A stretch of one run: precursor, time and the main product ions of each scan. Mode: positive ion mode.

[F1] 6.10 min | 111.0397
79.0170: 100;
87.0041: 76;
88.0046: 64;
97.0341: 84;
99.0132: 87;
108.0177: 51

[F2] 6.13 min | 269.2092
99.0823: 53;
111.1202: 94;
113.1390: 70;
137.1331: 61;
147.1187: 100;
150.0970: 73;
155.1042: 70;
160.0777: 97;
165.0225: 59;
194.1376: 94;
209.1444: 38;
209.9242: 29;
217.1941: 88;
225.2078: 67;
238.0807: 100;
243.0851: 83;
251.0750: 91;
251.1191: 91;
253.2121: 48;
267.1629: 47

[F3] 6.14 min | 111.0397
78.0041: 100;
91.0251: 42;
96.0057: 42;
97.0291: 46;
98.9873: 53;
99.0123: 68;
100.9751: 14

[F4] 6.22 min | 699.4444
97.0997: 6;
134.1165: 7;
143.1076: 8;
156.0887: 9;
167.1156: 8;
195.1083: 8;
227.1392: 8;
241.1549: 6;
246.1539: 7;
298.2261: 7;
338.1641: 8;
345.1752: 7;
367.2416: 6;
387.2359: 6;
475.3603: 7;
488.3335: 7;
494.3130: 8;
495.3124: 6;
513.3209: 7;
541.8107: 8;
621.3271: 6;
653.8623: 8;
679.4457: 10;
696.4038: 7;
696.4213: 6;
696.4318: 11;
697.4316: 11;
699.4422: 100

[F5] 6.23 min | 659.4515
81.0766: 34;
133.0881: 39;
137.1326: 62;
173.0995: 45;
185.0938: 35;
189.1319: 42;
189.1702: 38;
191.1384: 39;
237.1664: 40;
242.1655: 44;
251.2137: 35;
253.1932: 56;
261.2626: 35;
295.1665: 37;
333.1888: 35;
348.1510: 38;
355.2119: 37;
411.3544: 34;
421.2634: 38;
426.6583: 35;
435.3292: 35;
445.2401: 41;
448.3033: 41;
530.3729: 36;
565.3646: 36;
613.3699: 35;
623.4351: 100;
624.4295: 43

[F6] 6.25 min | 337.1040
140.1432: 23;
149.0589: 30;
177.0080: 35;
217.1165: 36;
244.1681: 20;
273.0143: 8;
282.0686: 33;
304.1255: 16;
313.0478: 26;
323.3132: 13;
335.2240: 36;
337.1075: 100

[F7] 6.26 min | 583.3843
132.0913: 38;
133.1009: 28;
147.1139: 35;
155.1042: 35;
173.0943: 35;
181.0912: 25;
183.0977: 26;
195.1027: 27;
219.0747: 33;
226.0828: 38;
253.1046: 28;
259.1617: 28;
281.1812: 24;
296.1048: 36;
307.2502: 42;
317.2049: 31;
381.1580: 25;
387.2562: 30;
389.2029: 28;
389.3049: 34;
391.2804: 26;
457.2243: 35;
505.7686: 24;
566.8450: 27;
581.3148: 31;
581.3635: 100;
581.4261: 28;
583.3802: 59

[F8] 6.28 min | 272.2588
125.1345: 32;
127.1141: 15;
129.0903: 18;
155.1066: 13;
163.1533: 13;
167.1459: 19;
171.0758: 15;
186.9482: 17;
195.1332: 13;
205.0078: 11;
211.2021: 18;
217.8317: 2;
219.1953: 21;
237.2226: 16;
239.9924: 12;
251.1537: 14;
253.2234: 33;
254.2507: 10;
255.2347: 17;
272.2549: 100

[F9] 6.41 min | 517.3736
89.0595: 41;
96.9528: 42;
117.0868: 39;
127.0745: 38;
143.1052: 87;
166.0968: 50;
189.1154: 38;
197.1294: 58;
210.1144: 39;
213.1191: 53;
215.1263: 43;
227.1283: 58;
228.1289: 43;
233.0858: 40;
245.1399: 100;
276.1602: 42;
291.2095: 55;
309.2011: 52;
311.2579: 43;
367.2111: 45;
481.3579: 45;
482.9231: 50;
499.3708: 49;
507.3076: 45;
507.4944: 50;
513.3298: 42;
513.6542: 53;
515.3745: 63

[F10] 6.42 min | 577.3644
114.0904: 21;
122.0669: 25;
127.1485: 38;
151.0777: 20;
168.1064: 24;
188.0998: 22;
195.1083: 22;
199.1274: 21;
232.9159: 26;
247.2155: 37;
253.7343: 24;
273.1818: 24;
303.1278: 21;
328.2360: 20;
357.1478: 30;
383.2800: 21;
448.2653: 25;
496.2685: 21;
507.1465: 20;
525.3669: 28;
539.3928: 22;
557.0618: 26;
569.7975: 23;
570.0458: 25;
572.0442: 23;
572.6910: 25;
574.3416: 21;
575.2894: 100

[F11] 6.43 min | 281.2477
83.0866: 41;
95.0866: 56;
96.0935: 62;
97.0997: 45;
98.1042: 48;
109.1013: 53;
111.1177: 100;
119.0854: 46;
123.1191: 48;
133.1055: 43;
135.1245: 44;
137.0992: 51;
139.1167: 45;
147.1187: 89;
151.1120: 59;
155.1463: 54;
161.1305: 55;
163.1458: 82;
165.1273: 42;
167.1387: 41;
177.1575: 47;
183.1408: 65;
189.1694: 72;
197.1551: 44;
219.2072: 45;
263.2388: 87;
264.2327: 42;
279.2046: 43

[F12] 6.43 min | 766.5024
133.0884: 92;
134.0917: 44;
163.0748: 40;
166.0841: 37;
175.1062: 48;
177.1101: 70;
199.1443: 43;
199.2032: 36;
200.1161: 37;
210.1375: 50;
219.1689: 37;
221.1334: 38;
245.1414: 42;
247.2000: 35;
249.1259: 41;
262.1664: 41;
275.1976: 44;
336.2003: 36;
361.1742: 38;
441.8072: 42;
454.7241: 39;
478.2819: 45;
587.2595: 43;
695.4604: 36;
757.9841: 41;
762.5750: 64;
763.5595: 78;
766.5091: 100

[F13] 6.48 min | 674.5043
109.1010: 23;
123.0398: 23;
133.0885: 46;
136.0923: 24;
157.1013: 25;
161.1209: 25;
185.1291: 29;
192.1127: 23;
199.1079: 24;
203.1338: 27;
209.1187: 26;
215.1381: 29;
216.1394: 24;
226.1278: 23;
231.9856: 23;
257.1756: 25;
268.9109: 23;
276.1901: 25;
333.2145: 23;
377.7274: 23;
434.6910: 27;
517.3016: 23;
567.3141: 24;
590.3277: 24;
596.3467: 30;
659.4307: 23;
666.4893: 23;
674.5023: 100

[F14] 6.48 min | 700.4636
141.0934: 48;
143.0863: 40;
179.1277: 38;
187.0708: 47;
227.2022: 85;
228.2001: 60;
241.2076: 36;
245.1353: 38;
254.1401: 40;
291.2335: 39;
292.0958: 42;
297.1904: 40;
335.2316: 36;
355.2271: 42;
358.1632: 36;
391.1352: 42;
408.2238: 39;
525.3446: 38;
553.2963: 37;
600.4389: 46;
605.4274: 100;
606.4353: 85;
628.9024: 37;
667.4249: 38;
683.4111: 41;
685.4702: 48;
697.4178: 75;
700.4628: 90

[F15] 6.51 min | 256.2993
103.0755: 21;
149.0443: 14;
156.9741: 24;
182.0645: 19;
191.0642: 25;
219.0718: 6;
233.0434: 18;
256.3021: 100

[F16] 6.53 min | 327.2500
127.1148: 15;
135.0436: 13;
135.0759: 18;
153.0954: 16;
171.1174: 15;
183.1865: 26;
184.0512: 18;
207.1025: 14;
243.1998: 17;
243.3083: 4;
251.0813: 3;
252.1819: 15;
269.2303: 16;
270.0823: 13;
281.0945: 13;
282.2355: 17;
293.2405: 14;
297.3581: 19;
302.9998: 11;
309.2710: 18;
310.3226: 21;
325.1890: 14;
325.2643: 17;
327.2517: 100

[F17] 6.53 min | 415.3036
145.1026: 6;
159.0307: 8;
187.0217: 5;
193.0920: 6;
197.0178: 8;
199.0348: 8;
209.0496: 6;
211.1444: 8;
223.1303: 7;
271.0908: 6;
274.1552: 7;
283.2684: 6;
287.3010: 6;
289.0998: 6;
295.1614: 6;
299.1709: 5;
301.1387: 12;
327.1492: 5;
361.1752: 9;
366.7693: 5;
371.2870: 7;
378.2682: 6;
391.0995: 7;
397.2050: 4;
400.8306: 5;
401.2152: 7;
413.2733: 8;
415.3018: 100

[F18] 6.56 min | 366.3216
90.0623: 22;
120.0786: 22;
121.1047: 20;
123.0794: 24;
133.0872: 40;
151.1267: 25;
157.9970: 14;
175.1142: 31;
195.1194: 40;
206.1995: 31;
229.1300: 15;
231.0509: 19;
255.1329: 18;
259.1559: 15;
269.2794: 17;
273.1754: 17;
274.1389: 15;
281.2079: 15;
295.0933: 17;
336.2878: 18;
338.2008: 15;
339.2069: 27;
349.2612: 27;
349.2932: 100;
350.2910: 24;
350.3171: 21;
351.7249: 17;
364.1890: 23

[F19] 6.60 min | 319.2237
81.0677: 26;
111.0805: 29;
112.9869: 12;
119.0179: 22;
125.0946: 29;
169.1521: 24;
195.1751: 34;
198.0126: 16;
228.8714: 34;
230.8636: 21;
235.1514: 30;
247.2438: 10;
257.1819: 32;
259.2904: 20;
261.0604: 28;
266.2606: 21;
283.2486: 17;
283.2753: 20;
299.0989: 20;
301.2585: 22;
305.2430: 30;
305.6843: 26;
317.1803: 21;
319.2278: 100

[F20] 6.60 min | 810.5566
89.0577: 27;
92.0580: 21;
131.1062: 26;
133.0873: 47;
137.1332: 26;
171.0994: 25;
175.1010: 21;
177.1161: 51;
178.1207: 31;
219.1249: 22;
227.1333: 22;
229.1301: 20;
247.2061: 29;
279.2080: 21;
284.1828: 28;
307.1911: 26;
330.1696: 23;
359.7563: 32;
367.1771: 21;
371.2222: 26;
379.3170: 21;
396.2867: 22;
625.1937: 23;
754.4499: 22;
807.5343: 35;
808.4468: 29;
809.0178: 23;
810.5598: 100

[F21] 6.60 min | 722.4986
89.0615: 34;
108.0529: 22;
131.0766: 17;
140.0657: 19;
149.0954: 18;
167.1067: 17;
177.1219: 34;
177.1563: 19;
201.1722: 22;
215.1468: 22;
235.1331: 19;
239.0850: 18;
261.2146: 22;
284.1928: 19;
291.2409: 17;
301.0998: 17;
311.2497: 17;
371.6973: 19;
473.2176: 19;
474.2776: 18;
539.2875: 19;
544.4658: 20;
630.4238: 19;
641.3621: 21;
695.3978: 17;
703.4545: 23;
707.4756: 23;
722.4949: 100

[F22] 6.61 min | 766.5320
125.0991: 17;
133.0887: 24;
147.0826: 19;
175.0992: 17;
177.1126: 20;
204.0954: 21;
219.1160: 19;
221.1335: 17;
228.1231: 18;
243.1070: 19;
247.2064: 45;
265.1028: 20;
280.1888: 20;
291.1792: 21;
291.2318: 48;
317.1732: 17;
323.1633: 20;
331.2035: 17;
363.2715: 17;
399.2148: 20;
511.3998: 20;
651.3489: 19;
694.4492: 18;
743.1893: 17;
749.5120: 19;
754.6519: 23;
763.5359: 18;
766.5323: 100

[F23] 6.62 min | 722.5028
85.1029: 21;
121.0697: 20;
131.0676: 14;
133.0865: 24;
167.1080: 15;
177.1213: 15;
192.1431: 13;
243.1194: 14;
247.2051: 36;
253.2250: 17;
269.1425: 25;
287.1564: 14;
291.2307: 15;
291.2844: 17;
355.2796: 26;
383.1676: 16;
393.2612: 15;
501.2859: 15;
516.3209: 13;
553.3571: 14;
616.2737: 14;
630.3740: 17;
667.4216: 13;
683.3928: 20;
687.5931: 13;
705.4758: 27;
720.4769: 16;
722.5070: 100

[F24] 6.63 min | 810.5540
104.1095: 58;
133.0849: 56;
134.0913: 49;
147.0802: 55;
163.1155: 54;
177.1140: 55;
211.0637: 55;
227.1244: 48;
245.1944: 51;
284.3484: 57;
351.1661: 44;
365.1800: 45;
379.1777: 46;
449.3060: 45;
477.1221: 54;
485.2899: 48;
487.3196: 48;
491.2156: 45;
535.2833: 45;
560.3281: 46;
576.7282: 47;
610.3364: 47;
622.8052: 62;
785.3770: 43;
794.5403: 49;
807.4291: 54;
808.6732: 50;
810.5568: 100

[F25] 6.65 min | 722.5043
127.1530: 24;
133.0871: 21;
140.9965: 20;
179.1037: 20;
184.0675: 37;
185.0749: 21;
209.1180: 26;
213.1076: 30;
241.0717: 27;
255.1996: 22;
263.2394: 23;
275.1602: 20;
291.2298: 32;
309.2188: 23;
327.2429: 20;
337.1122: 32;
348.7115: 21;
361.2358: 20;
420.1871: 22;
423.2652: 20;
451.2420: 21;
459.2288: 20;
575.4015: 21;
579.3950: 24;
624.4183: 21;
682.3743: 26;
720.2120: 24;
722.5002: 100

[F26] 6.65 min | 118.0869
98.5074: 27;
103.3765: 21;
118.0873: 100

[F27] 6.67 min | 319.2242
137.1680: 13;
220.9116: 7;
251.1412: 18;
269.0280: 6;
282.3156: 18;
286.1397: 9;
297.1387: 21;
300.3618: 6;
317.1198: 13;
319.2211: 100

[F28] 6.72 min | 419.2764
85.1047: 9;
121.1025: 8;
123.1191: 11;
146.9741: 8;
162.9656: 9;
163.0367: 9;
163.0732: 18;
164.0791: 6;
174.1159: 7;
185.0803: 8;
187.1469: 7;
195.1722: 8;
235.2001: 10;
269.1587: 10;
305.1492: 7;
309.1279: 8;
311.1935: 8;
329.1877: 10;
333.1580: 7;
340.2989: 7;
350.3394: 8;
351.2330: 7;
373.0974: 8;
374.9506: 10;
399.3754: 7;
401.2169: 7;
401.2767: 11;
419.2766: 100

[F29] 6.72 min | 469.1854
89.0582: 100;
107.0899: 46;
133.0861: 41;
140.0704: 36;
145.1051: 40;
146.0910: 57;
155.0968: 35;
163.1103: 47;
177.1615: 38;
185.1371: 38;
187.1006: 36;
215.1439: 36;
217.1049: 44;
221.1347: 61;
232.1309: 41;
241.1581: 38;
254.1463: 34;
261.2136: 34;
263.1717: 33;
268.1453: 45;
304.2192: 47;
340.0972: 37;
382.7239: 45;
407.3525: 44;
430.8984: 37;
449.1752: 40;
464.3123: 38;
467.3561: 40

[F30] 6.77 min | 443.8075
89.0594: 65;
104.8980: 28;
133.0905: 58;
136.0853: 33;
166.0867: 40;
188.0973: 30;
210.1117: 37;
221.1394: 30;
223.1126: 31;
233.0709: 36;
264.2338: 31;
272.1982: 41;
276.2727: 31;
283.2887: 30;
340.2068: 33;
341.2164: 38;
341.3266: 31;
349.2166: 39;
350.2018: 33;
371.2260: 29;
381.3019: 32;
387.2408: 36;
393.2099: 30;
407.3687: 37;
424.3335: 32;
435.2947: 43;
437.2338: 30;
441.3186: 100

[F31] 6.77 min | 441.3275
85.0900: 71;
89.0616: 100;
90.0642: 68;
99.1220: 58;
107.0749: 57;
123.1147: 68;
127.1486: 65;
133.0862: 59;
135.1107: 62;
146.0958: 55;
166.0905: 63;
177.1058: 61;
178.1419: 55;
188.0973: 58;
207.1398: 57;
210.1146: 59;
217.1313: 60;
244.1496: 72;
259.0933: 67;
267.0949: 55;
327.1998: 55;
333.1818: 59;
351.2074: 70;
405.2249: 60;
405.3009: 58;
422.3456: 83;
432.8492: 62;
439.3846: 56

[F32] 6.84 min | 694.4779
148.0871: 36;
156.0985: 31;
157.1185: 30;
167.1052: 31;
195.1360: 33;
203.1789: 29;
225.1451: 29;
261.2625: 29;
269.2454: 34;
274.1486: 31;
284.2730: 29;
295.1511: 28;
305.2497: 29;
335.1984: 29;
361.2015: 30;
367.2774: 66;
423.2690: 54;
466.9286: 39;
486.3716: 32;
492.3171: 36;
493.3498: 28;
528.7943: 31;
537.8476: 30;
647.4272: 29;
687.9208: 29;
691.4225: 42;
692.4846: 34;
694.4783: 100

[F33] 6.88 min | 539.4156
95.0110: 26;
133.0845: 45;
143.0694: 27;
163.1508: 28;
169.0950: 25;
177.1125: 28;
195.1273: 28;
199.1121: 31;
203.1448: 28;
209.1127: 34;
221.1364: 52;
241.1640: 28;
257.1402: 25;
259.1140: 26;
283.2611: 48;
301.2759: 39;
340.3219: 43;
341.3261: 36;
353.2661: 27;
371.2316: 26;
372.2356: 27;
373.2353: 29;
409.0953: 27;
487.7755: 28;
499.3287: 25;
505.3437: 30;
537.3736: 91;
539.4083: 100

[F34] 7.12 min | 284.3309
106.1252: 6;
135.1162: 8;
247.2449: 10;
248.1415: 14;
265.2622: 8;
284.3289: 100

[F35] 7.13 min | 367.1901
95.0827: 14;
114.0525: 22;
124.1225: 24;
131.0824: 97;
137.1307: 23;
142.9350: 27;
160.9541: 26;
177.0026: 27;
203.1760: 18;
204.1860: 17;
217.1368: 22;
246.1537: 30;
261.0311: 18;
261.1018: 24;
263.0488: 27;
273.2801: 36;
321.1967: 28;
324.3213: 18;
334.7071: 25;
348.3140: 22;
352.2392: 5;
365.1442: 54;
365.1832: 8;
365.2567: 19;
367.1888: 100

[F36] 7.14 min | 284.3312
97.0996: 12;
99.0447: 13;
102.0707: 15;
128.8645: 15;
161.0929: 14;
177.1057: 14;
182.1681: 15;
259.0884: 2;
265.2588: 14;
268.3175: 14;
274.0629: 13;
284.3343: 100

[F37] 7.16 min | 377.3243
89.0576: 77;
99.1258: 100;
120.0807: 80;
121.1046: 86;
151.0920: 89;
159.1108: 32;
167.0693: 82;
195.1257: 61;
209.1271: 55;
233.1283: 56;
237.1644: 74;
265.1456: 79;
295.2672: 83;
311.2529: 67;
317.2367: 62;
318.2289: 76;
318.3104: 20;
332.3293: 67;
341.1133: 91;
344.2155: 52;
369.2099: 59

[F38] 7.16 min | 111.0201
87.0059: 100;
99.0150: 100;
111.0217: 81

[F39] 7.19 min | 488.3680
109.0282: 63;
109.0635: 76;
109.1030: 88;
111.1139: 59;
133.0847: 83;
140.0726: 56;
165.0889: 62;
191.1796: 70;
207.1654: 52;
219.1688: 100;
245.2222: 71;
253.1804: 76;
267.1694: 63;
290.1824: 52;
298.2706: 55;
303.2662: 54;
341.2014: 65;
352.7357: 51;
415.2016: 57;
419.2275: 55;
426.3338: 54;
429.3489: 66;
438.6827: 70;
441.2596: 56;
445.1854: 73;
461.7325: 82;
471.2817: 65;
473.3295: 61

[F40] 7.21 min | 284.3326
141.0886: 13;
182.9633: 14;
198.8862: 20;
204.0697: 6;
223.2402: 12;
237.1614: 16;
242.2459: 14;
247.1436: 2;
267.0915: 11;
272.1609: 14;
284.3310: 100

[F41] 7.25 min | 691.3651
93.0697: 7;
147.1211: 8;
161.0981: 7;
171.0993: 6;
195.0645: 7;
221.1333: 7;
225.9005: 6;
243.1750: 6;
249.8669: 6;
270.2490: 7;
291.1586: 6;
305.1769: 6;
313.2711: 7;
356.0329: 7;
405.6650: 7;
485.3233: 6;
571.4293: 13;
572.4157: 9;
591.4581: 6;
645.0523: 6;
657.4255: 6;
658.4556: 7;
668.3068: 7;
671.4214: 9;
675.5056: 7;
685.9464: 8;
689.4437: 12;
691.3650: 100

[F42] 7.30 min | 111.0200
79.0204: 94;
87.0051: 100;
98.8646: 62;
100.0133: 87;
109.0198: 78

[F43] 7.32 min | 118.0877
100.0224: 17;
118.0859: 100

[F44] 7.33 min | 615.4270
89.0632: 60;
99.0803: 50;
133.0801: 43;
135.0782: 50;
187.1412: 47;
188.9213: 57;
215.1290: 51;
215.1961: 49;
217.1573: 56;
219.1834: 48;
221.1361: 48;
229.1538: 48;
235.1053: 50;
241.1393: 60;
243.1376: 46;
245.1518: 49;
253.2246: 50;
256.2643: 100;
263.2294: 50;
314.1846: 64;
315.8642: 57;
325.1349: 48;
389.2262: 50;
441.1384: 50;
551.4032: 48;
580.3804: 45;
608.3430: 45;
615.4248: 54

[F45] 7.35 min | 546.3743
95.0459: 60;
108.9992: 67;
109.0614: 63;
113.0586: 53;
119.0829: 57;
135.0782: 54;
179.1301: 54;
193.1610: 54;
230.0757: 52;
255.2342: 57;
257.0414: 53;
264.1915: 55;
271.1196: 100;
276.1931: 63;
285.2155: 62;
299.7280: 67;
329.2956: 68;
336.1380: 71;
389.2459: 58;
399.3154: 65;
434.3506: 54;
439.2449: 66;
448.3367: 54;
508.3826: 61;
527.3901: 91;
529.3612: 53;
541.3940: 56;
543.3663: 53

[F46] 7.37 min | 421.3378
90.9777: 57;
99.0784: 36;
143.1099: 48;
171.1382: 29;
176.9815: 40;
183.1435: 54;
203.0514: 51;
207.1425: 30;
211.1444: 41;
223.1243: 37;
234.1889: 53;
253.0856: 34;
261.1823: 28;
279.2244: 90;
310.3032: 26;
327.2643: 50;
339.2794: 49;
340.2912: 30;
341.2786: 28;
345.3155: 39;
346.1768: 35;
353.2587: 33;
374.2885: 26;
377.3369: 26;
383.2606: 52;
386.2592: 52;
419.2623: 26;
421.3435: 100

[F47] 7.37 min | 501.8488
85.0973: 44;
87.0393: 39;
89.0625: 43;
98.0698: 47;
115.0437: 39;
127.0409: 39;
133.0848: 73;
177.1168: 78;
199.0981: 46;
199.1242: 45;
221.1414: 39;
238.9250: 48;
328.2468: 42;
360.2049: 46;
369.1030: 38;
384.2353: 100;
384.7331: 39;
394.2352: 45;
395.7233: 79;
441.3767: 43;
473.3469: 45;
474.3076: 41;
488.3554: 41;
490.8583: 41;
491.3509: 49;
493.3324: 62;
499.2845: 44;
499.3156: 42

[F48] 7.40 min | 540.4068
117.0931: 56;
118.9767: 47;
133.0833: 100;
135.0852: 78;
176.9128: 55;
209.0611: 53;
215.1409: 50;
231.0599: 58;
231.1415: 73;
261.1566: 50;
265.1693: 53;
277.1522: 55;
288.1239: 59;
297.0292: 51;
308.1883: 49;
333.1998: 74;
382.2145: 50;
383.3424: 48;
415.3193: 48;
415.7529: 52;
440.3166: 55;
490.3168: 46;
498.3655: 48;
501.3485: 46;
507.3795: 64;
516.5057: 62;
525.3443: 84;
525.3989: 54

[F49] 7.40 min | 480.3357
89.0577: 44;
99.1160: 52;
109.1030: 43;
113.0629: 53;
127.1463: 52;
149.0249: 67;
149.1342: 43;
151.0973: 42;
187.1496: 48;
188.1015: 93;
237.1829: 47;
240.1588: 43;
259.1110: 48;
287.1765: 50;
287.2034: 43;
329.2995: 59;
344.7285: 66;
359.1380: 45;
362.2112: 60;
373.2129: 50;
373.7161: 52;
384.1875: 60;
437.2351: 55;
443.2541: 45;
459.2841: 43;
463.2612: 61;
465.3812: 49;
471.3291: 100

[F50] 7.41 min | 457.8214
97.0959: 40;
133.0872: 82;
139.1073: 42;
151.1070: 48;
155.0942: 47;
159.1133: 40;
164.1120: 55;
166.0917: 57;
175.0942: 46;
177.1137: 60;
191.1741: 44;
210.1099: 47;
227.1031: 45;
232.1428: 52;
265.1650: 42;
287.1594: 43;
293.2790: 47;
308.2265: 47;
340.8489: 40;
349.2143: 62;
351.2004: 63;
377.1978: 53;
420.3619: 50;
446.8143: 45;
447.3307: 100;
449.3040: 93;
450.3136: 86;
455.8394: 47

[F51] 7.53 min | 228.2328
90.9739: 24;
92.8608: 40;
97.0722: 20;
98.0954: 36;
149.0589: 27;
174.1106: 43;
187.9908: 18;
193.0920: 33;
210.2297: 31;
211.0953: 21;
228.2293: 100

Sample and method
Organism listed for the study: Homo sapiens
Instrument: maXis
Preparation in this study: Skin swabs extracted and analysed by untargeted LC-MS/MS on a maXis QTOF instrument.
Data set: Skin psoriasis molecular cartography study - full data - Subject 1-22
